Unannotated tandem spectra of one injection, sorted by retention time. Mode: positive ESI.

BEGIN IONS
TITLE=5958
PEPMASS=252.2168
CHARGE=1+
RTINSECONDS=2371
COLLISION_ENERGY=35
207.0970 100
208.1855 11
END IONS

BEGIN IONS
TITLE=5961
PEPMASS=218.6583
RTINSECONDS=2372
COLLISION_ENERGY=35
201.1023 100
176.9234 80
173.0590 65
172.0329 58
177.9394 47
199.2157 31
145.1874 26
200.0620 23
129.0377 20
155.1581 20
END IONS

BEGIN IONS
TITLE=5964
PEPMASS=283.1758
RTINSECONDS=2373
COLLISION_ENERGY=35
239.0518 100
END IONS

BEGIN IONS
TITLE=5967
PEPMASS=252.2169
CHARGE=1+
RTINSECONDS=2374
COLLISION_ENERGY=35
207.1324 100
208.1327 9
END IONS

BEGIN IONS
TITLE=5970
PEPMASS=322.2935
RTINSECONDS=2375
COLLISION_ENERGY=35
277.1303 100
280.9389 49
303.2308 42
304.1889 38
281.8079 38
149.0751 33
279.9976 31
305.2251 30
268.2665 26
191.2398 20
END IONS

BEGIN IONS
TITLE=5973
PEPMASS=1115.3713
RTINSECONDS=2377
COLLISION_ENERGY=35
912.4182 100
883.9493 66
1077.2708 59
1069.6161 55
1075.3390 49
1096.3945 44
1098.6313 35
1072.5057 32
1068.5602 31
980.6932 28
END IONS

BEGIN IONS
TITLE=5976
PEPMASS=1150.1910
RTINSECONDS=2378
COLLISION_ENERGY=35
1094.6260 100
928.9313 39
907.5994 39
1057.5087 28
693.4118 28
1120.3945 23
711.9567 22
940.7579 19
965.8633 18
955.5814 15
END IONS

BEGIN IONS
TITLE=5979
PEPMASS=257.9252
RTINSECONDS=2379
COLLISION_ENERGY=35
240.1312 100
239.2025 39
241.0964 25
216.9160 14
185.0216 7
215.9634 7
213.0802 4
END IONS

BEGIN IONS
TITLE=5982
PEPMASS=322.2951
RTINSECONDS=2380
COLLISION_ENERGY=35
303.1563 100
277.0797 84
268.1688 64
305.2410 41
281.8715 40
148.9935 37
275.2391 30
279.3459 29
249.1829 28
287.2609 18
END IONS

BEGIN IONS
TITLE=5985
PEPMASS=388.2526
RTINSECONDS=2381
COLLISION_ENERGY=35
371.2202 100
372.3061 14
END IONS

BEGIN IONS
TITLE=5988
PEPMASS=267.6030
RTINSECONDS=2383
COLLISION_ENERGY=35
249.0288 100
249.9916 47
211.1341 6
END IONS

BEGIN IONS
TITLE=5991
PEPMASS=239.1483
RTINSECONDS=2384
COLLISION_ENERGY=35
195.0941 100
132.9888 12
89.0808 5
END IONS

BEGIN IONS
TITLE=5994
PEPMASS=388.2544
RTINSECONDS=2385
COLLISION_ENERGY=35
371.1790 100
372.2537 19
END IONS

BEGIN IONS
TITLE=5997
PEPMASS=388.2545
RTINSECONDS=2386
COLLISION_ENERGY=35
371.1657 100
372.2395 11
END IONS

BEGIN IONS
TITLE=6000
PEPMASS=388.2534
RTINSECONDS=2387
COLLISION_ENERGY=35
371.1970 100
372.2571 13
END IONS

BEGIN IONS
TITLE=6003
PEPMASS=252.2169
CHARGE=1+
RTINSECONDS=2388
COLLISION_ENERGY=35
207.0590 100
208.0889 10
END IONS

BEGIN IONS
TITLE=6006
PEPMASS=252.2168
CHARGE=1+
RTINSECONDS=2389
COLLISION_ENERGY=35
207.0715 100
208.0604 12
END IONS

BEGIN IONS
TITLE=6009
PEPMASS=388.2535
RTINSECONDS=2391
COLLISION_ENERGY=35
371.1408 100
372.2104 17
END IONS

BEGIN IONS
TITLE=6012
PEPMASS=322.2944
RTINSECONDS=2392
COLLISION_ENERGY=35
277.0938 100
268.2466 68
303.1233 63
280.9292 48
279.9051 36
275.0664 28
281.9621 28
305.2209 28
287.0520 25
266.2774 21
END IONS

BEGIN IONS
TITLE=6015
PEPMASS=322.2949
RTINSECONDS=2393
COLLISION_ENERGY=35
279.8228 100
303.1568 94
276.8432 90
281.9768 78
280.7869 70
287.0092 63
274.9026 56
304.8183 53
268.2775 51
304.1051 48
END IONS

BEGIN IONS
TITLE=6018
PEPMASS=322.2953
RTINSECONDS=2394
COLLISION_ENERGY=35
305.1827 100
303.0655 94
277.1585 94
280.9097 76
281.8486 55
268.1606 46
280.0395 31
261.1871 27
304.3611 26
249.1468 21
END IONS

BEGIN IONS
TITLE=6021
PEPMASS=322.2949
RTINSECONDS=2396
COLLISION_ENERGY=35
277.1353 100
303.1074 85
268.2754 67
280.8337 59
305.1349 52
287.0391 40
276.2670 30
149.1316 22
274.8994 22
206.1426 20
END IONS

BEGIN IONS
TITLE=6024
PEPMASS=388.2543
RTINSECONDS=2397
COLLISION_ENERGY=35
371.1964 100
372.1936 12
END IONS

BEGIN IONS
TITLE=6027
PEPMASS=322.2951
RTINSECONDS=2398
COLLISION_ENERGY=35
268.1303 100
303.1541 99
276.1978 72
277.1576 62
305.2290 44
287.2433 43
281.9317 41
280.8418 40
191.1097 38
149.0632 34
END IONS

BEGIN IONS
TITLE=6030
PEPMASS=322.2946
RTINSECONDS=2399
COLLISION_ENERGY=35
277.1258 100
268.1683 94
282.0359 89
303.1965 81
305.0416 62
280.2669 55
275.0444 50
149.1878 36
304.2638 30
263.0139 30
END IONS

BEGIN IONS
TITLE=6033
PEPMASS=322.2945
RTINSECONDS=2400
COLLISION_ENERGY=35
268.3058 100
277.1382 92
305.1023 70
276.1306 60
280.9481 46
303.0979 43
287.1678 43
280.2259 31
304.1089 26
275.0586 24
END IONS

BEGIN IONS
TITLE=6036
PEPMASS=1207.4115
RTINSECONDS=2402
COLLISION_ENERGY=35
1162.6991 100
1053.3226 87
1160.3114 70
845.4183 41
1107.5890 39
1125.2242 39
1088.5667 38
END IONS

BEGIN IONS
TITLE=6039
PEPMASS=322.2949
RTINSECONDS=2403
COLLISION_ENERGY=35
276.9619 100
303.1359 89
268.0867 69
280.9559 64
282.1631 55
305.1324 47
286.9744 44
275.2833 42
304.0428 39
249.2965 30
END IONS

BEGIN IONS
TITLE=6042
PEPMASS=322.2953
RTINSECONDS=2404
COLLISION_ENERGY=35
303.1148 100
277.0488 91
280.0746 91
282.2164 64
280.9719 60
287.2323 54
268.1997 54
305.0485 43
275.1381 37
209.0964 33
END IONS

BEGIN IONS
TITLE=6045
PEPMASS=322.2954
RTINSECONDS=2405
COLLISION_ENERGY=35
268.2869 100
303.1844 96
277.2067 81
280.9389 59
275.1199 56
282.0972 49
305.2396 47
304.2078 47
279.9959 42
209.1195 35
END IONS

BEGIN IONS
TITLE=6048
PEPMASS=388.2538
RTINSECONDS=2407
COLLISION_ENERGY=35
371.1397 100
372.1527 11
END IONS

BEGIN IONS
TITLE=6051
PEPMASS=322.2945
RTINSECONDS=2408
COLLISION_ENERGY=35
268.2132 100
303.1033 37
277.1860 33
304.2513 22
275.0673 20
280.9997 20
279.8688 18
287.1565 16
305.2699 14
249.1294 14
END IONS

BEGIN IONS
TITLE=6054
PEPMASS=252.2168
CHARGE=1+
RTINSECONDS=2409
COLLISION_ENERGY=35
207.0755 100
208.1027 9
END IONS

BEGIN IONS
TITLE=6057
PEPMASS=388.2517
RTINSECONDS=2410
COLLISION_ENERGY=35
371.1693 100
372.2108 16
END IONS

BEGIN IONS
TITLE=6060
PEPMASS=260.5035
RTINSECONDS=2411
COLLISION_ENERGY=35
218.9502 100
184.9771 70
243.1384 33
129.0665 24
213.0944 17
236.9576 16
242.0428 16
98.0721 15
221.0130 13
219.9797 11
END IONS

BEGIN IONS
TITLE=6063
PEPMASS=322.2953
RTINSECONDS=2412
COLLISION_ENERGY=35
277.0891 100
268.2374 71
303.1331 56
305.2117 50
280.0716 32
281.0191 26
295.9991 23
286.2525 20
274.8486 19
304.2714 14
END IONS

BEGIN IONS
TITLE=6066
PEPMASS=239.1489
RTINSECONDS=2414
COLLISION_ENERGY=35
195.0964 100
133.0208 13
88.9542 5
193.1006 5
END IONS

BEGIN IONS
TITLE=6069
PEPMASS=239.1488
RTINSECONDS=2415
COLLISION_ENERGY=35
195.0703 100
133.0497 14
89.0714 6
END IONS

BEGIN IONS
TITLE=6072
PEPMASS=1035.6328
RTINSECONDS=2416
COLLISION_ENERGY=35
900.6611 100
967.8824 89
870.4652 66
998.1108 47
704.3909 42
970.9633 34
962.3463 30
976.2876 29
667.9182 29
901.5751 27
END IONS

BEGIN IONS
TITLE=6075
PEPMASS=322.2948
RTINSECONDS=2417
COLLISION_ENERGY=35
303.1677 100
277.1615 68
268.2266 59
280.9482 52
305.1735 44
280.0305 39
276.3057 33
279.2179 31
282.0711 24
287.3353 22
END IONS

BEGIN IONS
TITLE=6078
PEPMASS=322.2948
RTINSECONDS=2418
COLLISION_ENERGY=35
277.0363 100
303.0143 54
268.2404 49
281.1073 45
304.0789 44
280.2137 40
281.9467 40
287.1570 36
260.9835 22
275.0497 21
END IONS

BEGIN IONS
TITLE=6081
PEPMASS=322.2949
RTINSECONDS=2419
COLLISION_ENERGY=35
303.0588 100
277.1070 85
305.0114 71
279.9012 50
268.0618 49
280.8759 46
303.9313 36
149.0718 33
196.9150 29
282.1709 23
END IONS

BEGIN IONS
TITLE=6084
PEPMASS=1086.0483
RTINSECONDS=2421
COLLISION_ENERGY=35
949.5310 100
1039.6869 59
948.4056 52
962.4982 48
1040.7990 40
1047.4156 35
733.6608 32
987.8619 29
834.9485 27
928.3923 21
END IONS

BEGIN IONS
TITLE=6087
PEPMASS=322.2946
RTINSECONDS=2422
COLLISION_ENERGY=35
277.0197 100
280.9744 65
303.1071 61
268.2271 42
305.2073 42
276.3385 37
308.3801 34
266.1361 30
282.2252 29
287.2334 26
END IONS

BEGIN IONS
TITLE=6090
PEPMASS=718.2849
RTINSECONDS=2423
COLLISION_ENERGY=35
689.0951 100
672.7188 99
700.4736 94
671.8052 86
546.0439 56
392.0114 47
663.9292 47
658.4839 42
621.8254 40
699.6143 35
END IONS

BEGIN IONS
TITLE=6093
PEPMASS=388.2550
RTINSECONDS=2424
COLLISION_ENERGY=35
371.1045 100
372.1426 17
END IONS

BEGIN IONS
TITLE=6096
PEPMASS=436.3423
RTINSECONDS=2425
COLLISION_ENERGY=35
390.9818 100
392.1448 9
END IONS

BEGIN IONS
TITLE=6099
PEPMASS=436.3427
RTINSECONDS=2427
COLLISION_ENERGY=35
390.9677 100
392.0153 8
END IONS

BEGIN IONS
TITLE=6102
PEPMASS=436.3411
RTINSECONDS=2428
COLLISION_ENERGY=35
390.9452 100
392.0077 10
END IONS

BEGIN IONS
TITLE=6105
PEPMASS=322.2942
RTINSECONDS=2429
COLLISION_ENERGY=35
277.1436 100
303.0596 74
287.1053 70
282.0051 63
280.9550 48
268.1377 42
305.1292 38
304.2319 28
149.0574 23
279.7784 21
END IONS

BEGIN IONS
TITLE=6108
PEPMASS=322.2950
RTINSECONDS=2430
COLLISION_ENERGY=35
268.0476 100
277.0677 78
303.1075 69
276.0339 52
282.0908 40
279.9378 39
280.9551 38
275.0012 29
304.9575 29
287.0478 28
END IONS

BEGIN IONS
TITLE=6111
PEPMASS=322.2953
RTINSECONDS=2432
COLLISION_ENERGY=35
277.0918 100
268.1301 83
281.0097 62
249.1973 60
279.8524 42
287.2517 42
282.2001 41
304.2759 39
303.1503 32
275.0415 32
END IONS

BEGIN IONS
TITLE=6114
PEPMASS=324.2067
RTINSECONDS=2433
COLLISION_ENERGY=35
268.2041 100
269.1955 18
212.1636 6
279.0094 5
END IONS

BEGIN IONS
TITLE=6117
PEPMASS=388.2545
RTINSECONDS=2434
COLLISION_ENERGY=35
371.1322 100
372.2043 18
END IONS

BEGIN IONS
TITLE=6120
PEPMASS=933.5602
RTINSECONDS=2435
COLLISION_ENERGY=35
871.7129 100
816.6766 96
888.5977 90
887.2395 80
915.6155 69
921.7076 62
885.9618 60
820.8225 56
832.5795 53
700.0945 50
END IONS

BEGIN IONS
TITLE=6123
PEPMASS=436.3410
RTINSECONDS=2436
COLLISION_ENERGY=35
390.9396 100
392.0658 10
149.1210 4
END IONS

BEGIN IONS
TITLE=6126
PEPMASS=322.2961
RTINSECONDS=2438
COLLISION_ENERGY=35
303.1202 100
277.0463 92
268.1274 88
305.0064 41
281.1462 41
287.1300 40
125.0769 27
280.2559 26
275.3014 25
281.9425 24
END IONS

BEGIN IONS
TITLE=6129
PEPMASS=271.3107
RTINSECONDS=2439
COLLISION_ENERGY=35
230.9666 100
229.2332 42
230.0356 39
253.0757 35
196.9749 27
225.4128 26
248.0206 24
135.0543 22
254.1719 19
239.2247 19
END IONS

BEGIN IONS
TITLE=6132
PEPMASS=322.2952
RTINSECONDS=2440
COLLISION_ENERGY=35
303.1174 100
268.2490 88
277.0322 76
280.9243 48
281.8854 38
279.8245 33
305.2361 26
274.8875 24
190.8323 20
148.8918 20
END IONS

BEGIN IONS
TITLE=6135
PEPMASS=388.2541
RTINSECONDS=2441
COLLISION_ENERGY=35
371.1252 100
372.2104 19
END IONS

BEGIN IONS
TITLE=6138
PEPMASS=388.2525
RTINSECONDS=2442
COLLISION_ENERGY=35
371.1789 100
372.2906 11
END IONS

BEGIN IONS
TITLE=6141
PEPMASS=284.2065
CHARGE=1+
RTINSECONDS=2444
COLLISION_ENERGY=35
239.0815 100
240.1153 12
END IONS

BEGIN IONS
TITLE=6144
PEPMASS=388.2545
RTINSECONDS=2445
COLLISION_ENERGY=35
371.1483 100
372.2732 13
END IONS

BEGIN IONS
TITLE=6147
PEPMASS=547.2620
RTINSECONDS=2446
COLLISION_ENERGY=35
500.8280 100
500.2068 98
503.2402 58
505.2914 54
526.9161 53
353.0495 51
493.3246 50
488.9229 46
412.9722 46
525.5484 40
END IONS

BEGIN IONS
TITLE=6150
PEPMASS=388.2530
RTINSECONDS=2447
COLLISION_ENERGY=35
371.1877 100
372.2740 16
END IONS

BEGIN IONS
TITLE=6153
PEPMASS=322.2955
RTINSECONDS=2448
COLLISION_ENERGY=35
277.0499 100
280.8842 75
303.0030 69
287.1878 55
279.6916 48
305.1919 35
304.3584 26
281.8462 21
149.0932 20
268.1899 19
END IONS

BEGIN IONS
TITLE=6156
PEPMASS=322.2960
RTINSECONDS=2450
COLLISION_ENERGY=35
303.1596 100
277.1201 89
281.0694 86
268.0829 60
305.1044 59
279.9329 55
304.2145 47
282.1302 31
299.8865 29
308.2346 27
END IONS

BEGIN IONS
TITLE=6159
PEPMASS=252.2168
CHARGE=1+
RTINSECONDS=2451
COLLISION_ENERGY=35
207.0546 100
208.0191 12
END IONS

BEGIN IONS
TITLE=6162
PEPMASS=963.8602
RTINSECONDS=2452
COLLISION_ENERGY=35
777.5154 100
827.6793 70
916.8719 70
944.7366 30
904.5726 22
716.5046 19
734.1523 18
943.8053 12
863.1923 10
END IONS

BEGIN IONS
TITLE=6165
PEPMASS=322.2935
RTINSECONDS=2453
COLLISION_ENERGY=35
268.2820 100
277.0383 87
305.0847 75
280.8713 72
287.1401 64
303.1593 59
276.2308 45
275.1036 31
303.9511 28
248.9317 25
END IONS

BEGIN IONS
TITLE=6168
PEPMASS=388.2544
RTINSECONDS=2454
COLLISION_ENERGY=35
371.1635 100
372.2830 14
END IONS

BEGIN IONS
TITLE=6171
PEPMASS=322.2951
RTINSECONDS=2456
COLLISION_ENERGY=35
277.0916 100
303.0092 71
282.0865 48
305.1722 46
268.2462 35
280.0930 31
281.0267 27
279.3034 26
287.1678 22
304.0276 18
END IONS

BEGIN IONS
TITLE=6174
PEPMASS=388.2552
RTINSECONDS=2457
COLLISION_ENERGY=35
371.1611 100
372.1794 15
END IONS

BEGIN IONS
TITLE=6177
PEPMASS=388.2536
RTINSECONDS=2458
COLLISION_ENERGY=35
371.1346 100
372.1979 13
END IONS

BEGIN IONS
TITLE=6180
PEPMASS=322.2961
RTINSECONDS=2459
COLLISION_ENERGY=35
280.8238 100
303.1893 89
276.9892 87
268.2657 80
190.8688 42
287.1561 37
282.1050 37
149.0779 35
304.8552 31
279.7216 30
END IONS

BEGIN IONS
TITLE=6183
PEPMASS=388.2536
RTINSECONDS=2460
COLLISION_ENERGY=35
371.1259 100
372.2629 16
END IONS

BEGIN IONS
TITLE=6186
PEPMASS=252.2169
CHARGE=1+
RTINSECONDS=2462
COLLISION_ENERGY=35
207.0449 100
208.0310 12
END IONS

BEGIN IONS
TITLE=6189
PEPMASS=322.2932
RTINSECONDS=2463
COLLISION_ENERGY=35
268.1094 100
276.9022 71
282.1912 59
305.0558 51
303.1746 48
280.2195 48
275.0435 33
285.2465 25
304.1374 25
281.2194 24
END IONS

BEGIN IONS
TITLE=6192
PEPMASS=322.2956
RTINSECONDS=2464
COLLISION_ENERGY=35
303.1062 100
277.0386 90
305.2779 67
280.0096 62
268.2183 58
280.9330 52
276.0211 30
275.0921 28
149.0765 27
281.7863 21
END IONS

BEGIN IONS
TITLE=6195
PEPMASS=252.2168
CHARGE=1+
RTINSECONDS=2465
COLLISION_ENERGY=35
207.0863 100
208.2048 12
END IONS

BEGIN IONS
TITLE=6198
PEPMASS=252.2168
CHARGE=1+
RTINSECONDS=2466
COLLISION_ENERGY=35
207.0948 100
208.1105 11
END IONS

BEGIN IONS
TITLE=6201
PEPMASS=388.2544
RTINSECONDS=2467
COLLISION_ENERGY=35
371.1454 100
372.1887 12
END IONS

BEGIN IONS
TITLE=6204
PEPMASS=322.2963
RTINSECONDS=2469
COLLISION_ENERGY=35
277.1036 100
305.2668 83
303.1007 53
268.1687 49
282.0851 46
280.2705 40
274.9659 33
304.3315 31
190.9485 28
281.0064 25
END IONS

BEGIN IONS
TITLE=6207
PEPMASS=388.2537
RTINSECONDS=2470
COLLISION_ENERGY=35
371.1445 100
372.2528 14
END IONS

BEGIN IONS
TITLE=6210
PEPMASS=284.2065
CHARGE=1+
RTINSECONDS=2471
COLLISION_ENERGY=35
239.1128 100
240.1497 11
END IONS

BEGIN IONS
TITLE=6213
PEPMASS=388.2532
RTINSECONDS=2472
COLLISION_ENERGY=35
371.1858 100
372.2220 18
END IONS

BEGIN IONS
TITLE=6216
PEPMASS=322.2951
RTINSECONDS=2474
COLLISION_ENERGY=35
303.1062 100
282.0777 94
268.0682 92
280.0920 73
277.0477 71
281.1882 60
276.1605 49
305.0902 46
149.0575 36
233.0980 32
END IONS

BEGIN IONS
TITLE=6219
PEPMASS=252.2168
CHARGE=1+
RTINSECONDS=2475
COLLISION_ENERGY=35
207.1042 100
208.1353 11
END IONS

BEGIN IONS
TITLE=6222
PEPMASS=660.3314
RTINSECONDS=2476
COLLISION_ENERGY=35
613.8688 100
596.5701 73
597.4424 63
618.4419 56
612.7354 55
643.7001 49
616.1365 48
406.4500 41
604.6158 41
525.0848 38
END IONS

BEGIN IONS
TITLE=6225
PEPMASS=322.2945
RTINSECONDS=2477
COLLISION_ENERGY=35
268.1799 100
277.1190 79
303.0728 77
304.2074 44
305.2561 30
281.0651 29
249.0537 27
263.2029 23
260.9534 21
285.1567 20
END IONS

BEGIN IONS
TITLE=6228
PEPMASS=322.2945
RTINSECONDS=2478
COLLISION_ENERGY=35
268.1440 100
277.1381 74
303.0140 45
304.0223 45
275.0366 40
280.9271 40
305.1800 34
281.9693 28
307.8423 24
287.2511 18
END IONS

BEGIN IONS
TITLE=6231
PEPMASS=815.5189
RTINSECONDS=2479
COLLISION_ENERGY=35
768.7731 100
671.1288 59
743.6566 43
769.7350 42
776.2809 41
789.0680 37
797.6769 31
697.6768 28
611.3539 28
700.7509 27
END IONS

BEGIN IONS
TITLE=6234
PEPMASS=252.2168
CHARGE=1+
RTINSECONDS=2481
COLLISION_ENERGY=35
207.0325 100
208.0387 9
END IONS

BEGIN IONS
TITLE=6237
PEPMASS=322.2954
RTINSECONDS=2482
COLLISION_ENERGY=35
277.0992 100
303.0376 85
305.1973 58
268.2979 57
281.1538 48
279.9908 42
249.1883 34
282.1765 31
287.1766 29
293.2010 21
END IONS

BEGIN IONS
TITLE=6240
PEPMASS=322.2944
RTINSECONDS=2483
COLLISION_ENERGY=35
268.1599 100
277.0337 68
303.2535 58
280.0300 52
281.0078 42
302.1707 34
282.1016 28
304.2684 24
286.9571 21
305.0796 21
END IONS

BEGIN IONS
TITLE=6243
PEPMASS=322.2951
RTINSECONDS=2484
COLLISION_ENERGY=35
303.1474 100
268.2204 80
277.1130 68
304.7261 64
281.0110 54
279.9416 44
282.0691 36
287.0794 34
148.8321 18
248.9933 12
END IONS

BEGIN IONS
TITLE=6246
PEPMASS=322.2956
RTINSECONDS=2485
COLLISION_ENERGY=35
281.2017 100
277.1607 95
268.1837 80
282.1268 77
303.1352 63
305.2032 44
209.0295 35
304.1301 30
278.9961 26
275.1726 24
END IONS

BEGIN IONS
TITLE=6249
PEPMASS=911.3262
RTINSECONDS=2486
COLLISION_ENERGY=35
797.8690 100
822.3707 82
895.1656 81
874.9266 80
839.7979 68
713.0932 65
716.7150 63
846.7336 62
692.5494 53
853.7866 44
END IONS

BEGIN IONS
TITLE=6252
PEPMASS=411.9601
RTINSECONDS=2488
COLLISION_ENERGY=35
301.2696 100
364.9319 57
370.9833 37
281.1919 33
388.9919 31
367.0701 28
393.8735 22
369.2650 20
298.7858 20
370.2872 16
END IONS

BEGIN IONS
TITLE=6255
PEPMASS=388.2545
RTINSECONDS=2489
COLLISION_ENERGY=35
371.1574 100
372.2892 13
END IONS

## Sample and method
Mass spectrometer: LTQ-FT (Thermo Fisher Scientific)
Sample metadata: a blank or control run
Dataset: Lotus japonicus flower metabolite analysis
Repository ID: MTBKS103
